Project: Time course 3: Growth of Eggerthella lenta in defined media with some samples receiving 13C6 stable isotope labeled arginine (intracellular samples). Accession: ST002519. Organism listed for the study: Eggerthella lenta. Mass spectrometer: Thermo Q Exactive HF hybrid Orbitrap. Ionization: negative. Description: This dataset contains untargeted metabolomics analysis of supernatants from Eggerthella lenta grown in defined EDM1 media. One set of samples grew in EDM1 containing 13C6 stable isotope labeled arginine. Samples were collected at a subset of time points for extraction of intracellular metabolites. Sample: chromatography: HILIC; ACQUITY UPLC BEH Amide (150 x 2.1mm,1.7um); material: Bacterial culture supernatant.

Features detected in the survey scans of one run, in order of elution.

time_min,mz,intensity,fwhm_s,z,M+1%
11.45,117.0438,8.9e3,6,-,-
11.45,191.9285,8.1e3,7,-,-
11.45,116.0593,7.7e3,5,-,-
11.45,132.8397,7.6e3,33,-,-
11.51,178.8153,7.8e3,22,-,-
11.54,134.8946,1.8e4,9,-,-
11.54,112.9890,9.9e3,8,-,-
11.54,116.0374,8.1e3,4,-,-
11.56,117.0222,1.1e4,6,-,-
11.56,113.0086,1.0e4,9,-,-
11.56,190.9790,7.8e3,15,-,-
11.59,257.9593,1.2e4,10,-,-
11.61,90.9883,4.3e4,8,-,-
11.61,116.9969,1.4e4,16,-,-
11.61,190.8814,8.4e3,7,-,-
11.61,178.9348,7.3e3,5,-,-
11.66,91.0193,4.4e4,6,-,-
11.66,91.0298,7.9e3,16,-,-
11.67,181.9769,1.3e4,22,-,-
11.67,100.9051,1.2e4,19,-,-
11.67,195.9680,1.1e4,21,-,-
11.67,226.9017,7.4e3,9,-,-
11.69,78.9860,8.0e3,9,-,-
11.70,146.9728,1.4e4,4,-,-
11.70,180.9819,1.0e4,13,-,-
11.70,178.9339,9.3e3,30,-,-
11.70,162.9828,9.0e3,9,-,-
11.70,206.9184,8.9e3,14,-,-
11.71,147.0000,1.9e4,16,-,-
11.71,112.9639,1.3e4,7,-,-
11.72,61.9797,2.4e4,9,-,-
11.72,212.0208,1.1e4,7,-,-
11.72,91.0092,1.0e4,8,-,-
11.72,119.0245,7.3e3,12,-,-
11.72,89.0094,7.2e3,12,-,-
11.74,152.9786,6.8e4,23,-,-
11.74,179.9812,2.3e4,24,-,-
11.74,157.8630,8.2e3,96,-,-
11.75,207.9762,3.1e4,23,-,-
11.75,150.9829,2.1e4,28,-,-
11.75,134.9880,8.6e3,23,-,-
11.76,208.9771,1.6e4,9,-,-
11.76,224.9216,1.5e4,23,-,-
11.76,113.0080,1.4e4,8,-,-
11.76,207.0277,1.0e4,31,-,-
11.76,190.9768,8.7e3,18,-,-
11.76,128.0619,8.3e3,18,-,-
11.76,248.9097,8.1e3,6,-,-
11.76,62.9853,7.6e3,8,-,-
11.78,91.0194,4.9e4,13,-,-
11.78,61.9972,2.7e4,22,-,-
11.78,90.9887,2.4e4,4,-,-
11.78,222.9849,1.1e4,23,-,-
11.78,231.9551,7.3e3,27,-,-
11.79,180.9820,1.1e4,9,-,-
11.80,174.8649,7.7e3,21,-,-
11.81,257.9550,1.9e4,24,-,-
11.81,190.8790,8.9e3,9,-,-
11.81,151.0401,8.1e3,7,-,-
11.81,68.0142,8.0e3,17,-,-
11.83,61.9792,2.6e4,9,-,-
11.83,146.9687,2.0e4,7,-,-
11.83,191.9285,9.9e3,12,-,-
11.92,171.9470,7.8e3,16,-,-
